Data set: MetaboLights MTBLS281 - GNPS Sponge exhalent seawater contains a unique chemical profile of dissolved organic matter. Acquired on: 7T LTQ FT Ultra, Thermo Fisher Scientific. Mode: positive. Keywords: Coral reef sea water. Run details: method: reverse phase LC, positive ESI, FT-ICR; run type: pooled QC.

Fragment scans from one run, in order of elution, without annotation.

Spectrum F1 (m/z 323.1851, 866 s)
151.157; 3 / 187.161; 9 / 225.248; 4 / 233.008; 6 / 235.099; 54 / 251.045; 3 / 261.243; 4 / 262.999; 4 / 267.132; 8 / 269.262; 8 / 277.116; 13 / 278.116; 7 / 287.191; 14 / 294.996; 4 / 305.040; 100 / 305.932; 5

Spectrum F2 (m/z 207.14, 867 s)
71.019; 7 / 108.954; 9 / 121.078; 5 / 123.066; 5 / 135.035; 9 / 136.994; 100 / 147.029; 14 / 149.034; 18 / 151.093; 10 / 153.069; 3 / 165.055; 15 / 178.965; 10 / 189.174; 61

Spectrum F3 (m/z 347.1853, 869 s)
174.121; 11 / 175.098; 4 / 229.187; 5 / 244.857; 7 / 247.073; 3 / 267.203; 3 / 283.108; 5 / 287.036; 6 / 301.209; 20 / 302.098; 7 / 311.073; 10 / 317.302; 7 / 319.031; 6 / 329.127; 100 / 330.395; 8

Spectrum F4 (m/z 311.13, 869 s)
165.088; 8 / 183.104; 9 / 191.178; 5 / 211.027; 11 / 237.207; 5 / 239.081; 6 / 247.177; 9 / 251.119; 6 / 252.183; 6 / 252.822; 8 / 263.247; 7 / 265.069; 32 / 266.107; 9 / 267.034; 11 / 275.036; 17 / 278.222; 7 / 278.939; 7 / 281.241; 6 / 283.174; 19 / 288.201; 9 / 293.000; 100 / 294.083; 8

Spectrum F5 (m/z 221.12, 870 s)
84.984; 9 / 124.879; 3 / 137.138; 21 / 149.118; 5 / 163.205; 9 / 164.989; 95 / 179.110; 8 / 192.936; 7 / 203.098; 100 / 204.041; 10

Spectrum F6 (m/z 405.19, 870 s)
188.115; 3 / 247.132; 5 / 251.089; 4 / 318.197; 6 / 323.173; 3 / 325.131; 5 / 327.297; 5 / 341.424; 4 / 345.075; 7 / 351.281; 4 / 359.181; 4 / 360.168; 10 / 361.339; 5 / 369.146; 19 / 386.246; 10 / 387.055; 100 / 388.000; 9 / 395.809; 6

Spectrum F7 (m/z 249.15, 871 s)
122.980; 4 / 145.069; 7 / 152.858; 9 / 166.941; 4 / 177.189; 4 / 185.147; 12 / 189.085; 11 / 190.932; 9 / 203.045; 37 / 207.032; 23 / 213.162; 4 / 217.243; 4 / 220.220; 4 / 221.134; 7 / 231.012; 100 / 232.099; 6 / 233.938; 6

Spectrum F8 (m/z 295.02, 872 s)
149.136; 5 / 166.992; 6 / 231.151; 5 / 235.086; 11 / 236.807; 10 / 239.254; 5 / 249.106; 10 / 252.157; 4 / 258.941; 9 / 266.278; 5 / 267.148; 13 / 276.093; 9 / 277.038; 100 / 280.127; 3

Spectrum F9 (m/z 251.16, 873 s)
109.121; 5 / 150.983; 4 / 162.995; 4 / 179.211; 5 / 187.219; 6 / 191.193; 13 / 192.095; 7 / 193.146; 5 / 201.252; 6 / 205.225; 12 / 209.212; 6 / 215.068; 9 / 223.183; 7 / 233.053; 100 / 234.057; 6

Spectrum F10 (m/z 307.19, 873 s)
108.903; 4 / 173.032; 5 / 179.148; 14 / 206.896; 5 / 233.098; 8 / 243.041; 4 / 247.141; 7 / 249.219; 14 / 251.118; 5 / 261.004; 6 / 262.144; 7 / 264.983; 3 / 265.968; 4 / 271.136; 9 / 289.061; 100 / 290.160; 8

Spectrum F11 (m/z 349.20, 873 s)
221.218; 5 / 236.991; 5 / 263.305; 3 / 275.106; 4 / 277.147; 4 / 285.077; 4 / 289.137; 12 / 303.147; 6 / 305.156; 7 / 313.073; 28 / 314.143; 5 / 317.390; 7 / 331.137; 100 / 331.990; 13

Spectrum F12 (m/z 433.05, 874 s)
171.040; 6 / 197.148; 5 / 210.107; 4 / 224.997; 6 / 243.047; 22 / 243.972; 35 / 269.244; 11 / 287.203; 10 / 288.137; 6 / 303.365; 5 / 305.216; 4 / 370.293; 5 / 371.090; 23 / 379.125; 4 / 386.318; 8 / 387.082; 11 / 388.063; 6 / 397.114; 29 / 405.203; 5 / 414.100; 41 / 415.054; 100 / 416.029; 5

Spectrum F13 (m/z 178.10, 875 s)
68.998; 14 / 82.915; 17 / 85.993; 4 / 96.906; 76 / 99.943; 10 / 106.974; 12 / 124.969; 100 / 142.002; 42

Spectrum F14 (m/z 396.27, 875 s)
162.946; 3 / 250.971; 4 / 278.317; 8 / 287.862; 7 / 306.371; 52 / 320.274; 4 / 324.228; 100 / 325.250; 7 / 333.083; 4 / 334.743; 9 / 336.000; 5 / 337.242; 5 / 350.232; 21 / 351.073; 10 / 360.005; 8 / 361.019; 19 / 367.906; 4 / 378.081; 71 / 379.155; 60

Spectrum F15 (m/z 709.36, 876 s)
307.221; 14 / 349.333; 6 / 358.052; 17 / 410.196; 28 / 441.111; 30 / 468.239; 37 / 473.555; 42 / 496.238; 39 / 508.565; 31 / 520.201; 17 / 539.283; 17 / 611.194; 85 / 648.140; 85 / 655.616; 37 / 664.858; 14 / 673.807; 53 / 681.026; 16 / 688.955; 88 / 691.055; 100 / 691.617; 13 / 692.639; 68

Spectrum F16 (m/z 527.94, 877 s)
239.173; 8 / 245.262; 8 / 292.170; 10 / 337.331; 10 / 365.178; 13 / 409.195; 10 / 447.930; 9 / 449.234; 10 / 460.246; 13 / 464.202; 19 / 468.498; 9 / 469.115; 21 / 473.165; 18 / 481.399; 18 / 482.007; 7 / 482.990; 15 / 484.111; 14 / 490.962; 15 / 492.592; 18 / 496.174; 22 / 509.127; 80 / 510.235; 100

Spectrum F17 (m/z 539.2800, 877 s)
225.063; 6 / 271.025; 11 / 293.220; 7 / 301.145; 5 / 334.222; 7 / 353.328; 16 / 355.030; 6 / 392.767; 6 / 411.333; 11 / 457.424; 5 / 459.187; 16 / 467.266; 6 / 475.333; 5 / 494.237; 5 / 495.245; 12 / 503.293; 24 / 506.872; 9 / 520.401; 6 / 521.205; 100 / 522.414; 17 / 529.530; 7 / 530.676; 5

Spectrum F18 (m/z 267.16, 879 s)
125.059; 6 / 160.904; 4 / 177.122; 5 / 178.854; 3 / 182.958; 16 / 185.166; 14 / 197.086; 3 / 203.107; 52 / 207.991; 3 / 209.077; 15 / 221.025; 16 / 221.817; 4 / 226.151; 5 / 231.048; 17 / 234.985; 22 / 249.065; 100 / 250.251; 12 / 253.319; 5

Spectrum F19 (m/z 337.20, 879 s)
173.135; 3 / 195.249; 4 / 210.079; 5 / 224.152; 3 / 248.936; 3 / 277.130; 3 / 291.110; 21 / 292.075; 8 / 295.340; 7 / 301.078; 15 / 319.088; 100 / 320.172; 15

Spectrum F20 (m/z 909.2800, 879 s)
540.444; 10 / 697.224; 22 / 722.390; 21 / 771.667; 4 / 865.318; 23 / 890.541; 100 / 891.253; 57

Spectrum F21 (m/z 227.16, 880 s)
167.075; 9 / 168.128; 4 / 168.981; 3 / 171.203; 3 / 177.109; 6 / 181.105; 14 / 181.975; 6 / 185.168; 5 / 191.086; 4 / 195.168; 11 / 209.127; 100

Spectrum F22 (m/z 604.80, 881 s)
197.984; 11 / 279.216; 13 / 337.306; 12 / 355.298; 11 / 408.268; 11 / 409.283; 10 / 413.438; 18 / 447.307; 19 / 526.097; 11 / 541.139; 10 / 542.162; 22 / 551.095; 19 / 554.256; 9 / 558.912; 11 / 559.781; 15 / 560.336; 46 / 566.017; 33 / 568.850; 13 / 569.570; 17 / 585.802; 50 / 586.311; 30 / 587.197; 100

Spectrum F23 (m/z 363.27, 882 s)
174.058; 34 / 230.103; 100 / 317.070; 7 / 327.097; 3 / 345.046; 34 / 346.013; 4

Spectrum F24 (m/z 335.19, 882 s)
207.190; 11 / 208.133; 6 / 253.287; 4 / 275.242; 3 / 289.163; 25 / 307.124; 4 / 317.091; 100

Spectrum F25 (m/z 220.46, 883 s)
132.086; 5 / 138.123; 4 / 142.033; 3 / 146.992; 5 / 148.061; 5 / 150.022; 9 / 157.005; 5 / 160.150; 8 / 160.811; 6 / 174.006; 5 / 176.195; 4 / 177.178; 12 / 178.038; 7 / 179.094; 15 / 189.138; 6 / 192.216; 8 / 193.061; 5 / 202.094; 100 / 203.122; 70 / 205.982; 10

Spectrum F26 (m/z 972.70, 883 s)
365.037; 39 / 458.290; 66 / 817.622; 44 / 887.197; 99 / 940.333; 10 / 954.381; 46 / 955.348; 100

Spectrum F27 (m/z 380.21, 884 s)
116.065; 14 / 117.049; 6 / 119.100; 7 / 189.931; 9 / 220.170; 9 / 232.895; 5 / 234.007; 18 / 276.229; 100 / 316.720; 5 / 317.235; 13 / 331.892; 4 / 334.340; 7 / 335.015; 18 / 336.209; 7 / 338.107; 65 / 344.350; 4 / 344.933; 3 / 362.098; 50 / 363.044; 45

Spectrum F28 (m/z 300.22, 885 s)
241.052; 100 / 272.168; 9 / 282.119; 16 / 283.173; 15

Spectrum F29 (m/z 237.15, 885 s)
99.979; 7 / 119.073; 5 / 135.112; 9 / 149.174; 4 / 159.052; 84 / 161.205; 6 / 163.135; 13 / 173.077; 12 / 177.119; 31 / 179.003; 8 / 181.001; 17 / 182.943; 7 / 189.172; 4 / 191.006; 34 / 195.237; 6 / 200.989; 8 / 206.967; 3 / 209.136; 13 / 219.041; 100

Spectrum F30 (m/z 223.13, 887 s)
125.004; 4 / 158.990; 4 / 163.104; 18 / 165.004; 3 / 177.078; 10 / 179.053; 5 / 205.079; 100

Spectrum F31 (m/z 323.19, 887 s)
159.150; 4 / 176.951; 3 / 183.045; 4 / 197.158; 5 / 213.117; 4 / 223.150; 4 / 232.990; 5 / 235.239; 5 / 238.927; 7 / 248.819; 4 / 261.271; 5 / 269.306; 7 / 273.107; 5 / 275.264; 5 / 276.999; 18 / 278.106; 7 / 287.017; 18 / 291.042; 5 / 295.213; 5 / 304.726; 10 / 305.271; 100 / 306.153; 9

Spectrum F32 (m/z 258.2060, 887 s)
112.116; 9 / 147.060; 9 / 160.007; 13 / 161.995; 5 / 173.876; 6 / 175.153; 7 / 179.038; 4 / 196.905; 11 / 198.002; 9 / 199.199; 5 / 202.067; 22 / 208.243; 7 / 212.144; 23 / 213.007; 7 / 213.894; 19 / 222.949; 5 / 226.244; 11 / 228.119; 5 / 230.133; 8 / 230.896; 28 / 240.185; 100 / 241.110; 55

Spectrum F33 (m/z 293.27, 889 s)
219.236; 31 / 220.162; 100 / 275.009; 28

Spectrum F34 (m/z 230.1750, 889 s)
158.042; 4 / 184.152; 4 / 194.041; 9 / 212.120; 16 / 212.999; 100

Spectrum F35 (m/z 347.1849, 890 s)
207.145; 4 / 214.113; 4 / 243.124; 5 / 266.830; 5 / 269.175; 8 / 283.135; 8 / 284.210; 4 / 285.052; 5 / 287.168; 6 / 299.092; 3 / 301.118; 12 / 301.949; 6 / 311.243; 19 / 315.107; 8 / 316.093; 3 / 318.307; 3 / 319.339; 4 / 329.041; 100

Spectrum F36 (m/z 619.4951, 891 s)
203.229; 16 / 218.849; 17 / 222.199; 6 / 291.856; 47 / 359.121; 15 / 437.133; 10 / 452.098; 10 / 473.217; 9 / 477.163; 10 / 485.131; 11 / 507.120; 6 / 536.949; 6 / 538.229; 7 / 538.978; 13 / 562.387; 8 / 573.242; 14 / 583.007; 10 / 584.156; 8 / 591.807; 15 / 601.065; 100 / 601.856; 34 / 602.443; 8

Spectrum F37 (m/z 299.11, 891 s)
171.221; 4 / 196.050; 4 / 199.172; 5 / 207.203; 4 / 210.949; 16 / 213.014; 4 / 221.238; 4 / 229.131; 3 / 240.159; 4 / 242.206; 5 / 253.303; 15 / 257.129; 8 / 263.115; 18 / 266.067; 4 / 266.824; 4 / 271.115; 31 / 280.257; 6 / 281.192; 100 / 282.285; 8

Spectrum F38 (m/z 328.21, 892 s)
115.950; 4 / 172.113; 3 / 175.155; 4 / 176.223; 5 / 221.260; 5 / 238.117; 6 / 249.163; 3 / 265.285; 4 / 268.051; 7 / 269.221; 17 / 270.271; 7 / 281.909; 5 / 283.164; 52 / 286.280; 4 / 292.182; 13 / 292.942; 24 / 309.957; 80 / 311.079; 100

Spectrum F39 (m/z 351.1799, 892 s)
243.183; 3 / 248.841; 3 / 291.100; 3 / 305.224; 6 / 306.008; 5 / 308.107; 4 / 310.057; 4 / 314.713; 5 / 315.224; 10 / 320.208; 4 / 332.080; 4 / 333.083; 100 / 334.038; 11

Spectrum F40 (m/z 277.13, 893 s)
139.089; 5 / 149.113; 5 / 184.781; 4 / 203.022; 82 / 204.012; 3 / 216.961; 12 / 227.172; 3 / 230.011; 7 / 231.213; 21 / 233.265; 12 / 233.980; 5 / 235.166; 7 / 240.946; 4 / 245.293; 15 / 247.164; 9 / 249.003; 5 / 258.105; 7 / 259.039; 100 / 259.940; 33 / 277.133; 6

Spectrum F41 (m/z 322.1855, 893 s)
202.866; 9 / 206.176; 12 / 209.116; 5 / 234.165; 3 / 236.227; 7 / 237.212; 11 / 244.169; 7 / 245.233; 7 / 246.172; 20 / 262.173; 11 / 277.014; 60 / 280.146; 14 / 285.257; 6 / 287.075; 10 / 290.117; 12 / 304.173; 100 / 305.074; 15 / 312.661; 9 / 322.181; 10

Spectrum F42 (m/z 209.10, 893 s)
137.133; 5 / 148.933; 100 / 158.189; 19 / 163.119; 64 / 167.074; 4 / 191.197; 59

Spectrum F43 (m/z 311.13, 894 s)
146.952; 20 / 165.048; 15 / 250.058; 3 / 265.054; 17 / 266.156; 5 / 275.304; 11 / 279.242; 5 / 292.989; 100 / 294.211; 5

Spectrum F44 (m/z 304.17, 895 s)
122.977; 4 / 132.968; 10 / 189.093; 5 / 194.197; 11 / 202.991; 7 / 208.135; 3 / 244.300; 15 / 248.195; 3 / 257.054; 11 / 258.304; 17 / 259.039; 7 / 260.104; 8 / 261.201; 11 / 261.909; 16 / 268.272; 12 / 272.025; 6 / 274.243; 8 / 286.166; 100 / 286.909; 23

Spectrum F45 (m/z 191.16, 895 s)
58.967; 19 / 93.057; 5 / 101.068; 4 / 109.033; 7 / 114.989; 100 / 120.908; 7 / 131.854; 6 / 133.065; 11 / 135.120; 11 / 148.965; 26 / 149.909; 23 / 163.098; 14 / 170.199; 5 / 173.079; 69 / 174.133; 9 / 174.911; 7

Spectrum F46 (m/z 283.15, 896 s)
137.068; 5 / 165.071; 4 / 197.149; 6 / 209.179; 5 / 219.074; 3 / 223.066; 13 / 225.069; 4 / 235.238; 6 / 237.168; 12 / 238.063; 10 / 239.111; 8 / 247.143; 8 / 248.197; 6 / 252.075; 4 / 255.081; 14 / 264.997; 100

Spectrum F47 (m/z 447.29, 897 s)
273.100; 3 / 302.134; 5 / 319.128; 2 / 365.084; 4 / 367.234; 3 / 387.354; 3 / 389.142; 14 / 393.230; 7 / 397.280; 5 / 400.355; 3 / 401.388; 10 / 402.784; 2 / 405.230; 2 / 411.106; 20 / 412.342; 4 / 414.997; 4 / 429.129; 73 / 430.022; 13 / 431.025; 4 / 447.288; 100

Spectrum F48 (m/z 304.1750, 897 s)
151.094; 6 / 191.072; 3 / 194.976; 6 / 205.061; 7 / 207.198; 4 / 219.039; 3 / 221.033; 3 / 227.095; 10 / 241.197; 5 / 245.070; 11 / 247.296; 4 / 249.082; 8 / 259.215; 19 / 260.285; 5 / 269.102; 17 / 277.312; 4 / 287.124; 100

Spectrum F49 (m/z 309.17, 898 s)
167.142; 4 / 210.102; 6 / 219.150; 3 / 245.185; 6 / 263.088; 26 / 265.031; 7 / 273.114; 7 / 281.251; 5 / 290.234; 5 / 291.027; 100 / 291.879; 3

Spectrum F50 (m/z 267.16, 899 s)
94.996; 4 / 168.976; 4 / 181.058; 6 / 185.136; 3 / 187.109; 5 / 191.195; 5 / 193.142; 4 / 205.141; 5 / 210.988; 26 / 221.017; 12 / 222.941; 9 / 225.211; 7 / 231.101; 4 / 239.164; 4 / 249.204; 100

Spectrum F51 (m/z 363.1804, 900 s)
109.128; 7 / 133.042; 15 / 140.048; 11 / 161.091; 15 / 168.025; 19 / 179.122; 86 / 185.977; 12 / 230.153; 15 / 275.187; 8 / 276.074; 6 / 287.135; 5 / 298.951; 7 / 300.211; 5 / 318.149; 17 / 319.230; 17 / 320.285; 12 / 321.301; 6 / 327.923; 14 / 334.176; 7 / 345.261; 24 / 346.060; 100 / 347.099; 51

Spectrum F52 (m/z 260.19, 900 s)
156.105; 61 / 168.086; 20 / 172.995; 14 / 187.112; 14 / 190.184; 39 / 192.085; 15 / 199.906; 63 / 201.140; 14 / 207.008; 15 / 212.146; 40 / 214.204; 32 / 215.181; 48 / 216.164; 27 / 217.082; 30 / 218.181; 30 / 219.139; 42 / 228.111; 15 / 229.168; 29 / 242.153; 100 / 243.096; 47 / 243.974; 30 / 245.109; 13

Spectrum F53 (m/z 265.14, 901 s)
119.087; 3 / 135.141; 3 / 173.192; 6 / 175.144; 10 / 177.115; 5 / 189.000; 7 / 190.914; 8 / 201.080; 6 / 205.117; 14 / 215.141; 5 / 216.992; 3 / 219.228; 28 / 220.237; 3 / 229.233; 7 / 233.081; 6 / 237.204; 5 / 247.096; 100

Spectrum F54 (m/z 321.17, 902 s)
193.016; 8 / 215.215; 3 / 219.130; 5 / 233.143; 6 / 257.155; 10 / 262.197; 5 / 265.267; 4 / 267.248; 6 / 270.149; 3 / 271.194; 7 / 275.095; 25 / 275.874; 7 / 279.198; 17 / 285.172; 31 / 293.119; 4 / 303.106; 100 / 304.059; 10

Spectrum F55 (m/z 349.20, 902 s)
203.193; 7 / 209.222; 3 / 245.023; 4 / 275.158; 8 / 277.048; 4 / 287.272; 3 / 289.029; 12 / 303.084; 13 / 313.019; 19 / 319.329; 4 / 321.286; 3 / 331.075; 100 / 332.157; 10

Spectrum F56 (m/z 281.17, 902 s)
145.144; 6 / 177.190; 4 / 179.197; 12 / 180.857; 6 / 196.200; 3 / 213.184; 10 / 217.199; 5 / 221.273; 10 / 223.208; 7 / 234.919; 14 / 236.078; 5 / 238.980; 4 / 245.056; 8 / 248.953; 9 / 253.214; 8 / 263.014; 100

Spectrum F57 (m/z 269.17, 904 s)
124.950; 3 / 132.909; 6 / 140.115; 5 / 147.120; 5 / 152.995; 8 / 171.140; 19 / 192.934; 4 / 197.162; 8 / 201.240; 5 / 207.050; 7 / 209.076; 13 / 211.105; 15 / 219.079; 7 / 223.144; 32 / 224.072; 5 / 226.931; 6 / 231.004; 5 / 233.183; 32 / 241.177; 19 / 248.114; 5 / 251.098; 100 / 251.905; 14

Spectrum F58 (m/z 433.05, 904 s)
183.115; 7 / 220.092; 6 / 244.153; 6 / 277.331; 7 / 288.899; 7 / 336.731; 9 / 337.311; 7 / 369.020; 12 / 370.940; 62 / 371.441; 6 / 373.191; 15 / 379.155; 7 / 386.960; 15 / 388.244; 17 / 389.290; 19 / 397.216; 42 / 404.226; 5 / 414.075; 34 / 414.654; 8 / 415.165; 100 / 416.019; 10 / 423.771; 8

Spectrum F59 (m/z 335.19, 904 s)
174.934; 4 / 207.906; 4 / 235.194; 6 / 245.224; 5 / 247.037; 4 / 271.186; 5 / 275.211; 3 / 279.304; 6 / 281.120; 14 / 289.138; 11 / 290.304; 8 / 298.996; 22 / 299.675; 5 / 302.999; 5 / 304.109; 8 / 317.038; 100 / 317.783; 8

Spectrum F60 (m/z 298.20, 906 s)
139.126; 5 / 142.119; 7 / 218.014; 4 / 237.071; 3 / 238.171; 5 / 249.314; 3 / 252.279; 49 / 253.062; 21 / 257.001; 3 / 265.908; 6 / 270.170; 100 / 280.172; 29 / 281.081; 29

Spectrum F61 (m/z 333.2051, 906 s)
214.953; 4 / 269.057; 4 / 271.078; 7 / 273.049; 4 / 275.078; 7 / 287.201; 16 / 291.275; 9 / 297.171; 5 / 301.063; 4 / 313.294; 4 / 315.080; 100

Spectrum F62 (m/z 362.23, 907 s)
187.203; 6 / 196.239; 5 / 197.137; 6 / 204.133; 7 / 223.071; 4 / 228.089; 5 / 253.136; 14 / 264.273; 9 / 270.175; 5 / 278.218; 9 / 290.320; 4 / 298.072; 13 / 306.291; 4 / 308.344; 15 / 316.030; 28 / 317.057; 36 / 317.826; 14 / 326.350; 27 / 327.228; 9 / 334.226; 6 / 344.175; 100 / 345.027; 64

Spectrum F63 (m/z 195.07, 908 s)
107.120; 3 / 136.911; 4 / 149.078; 6 / 152.984; 15 / 162.960; 100 / 167.099; 5 / 177.078; 25 / 178.045; 3
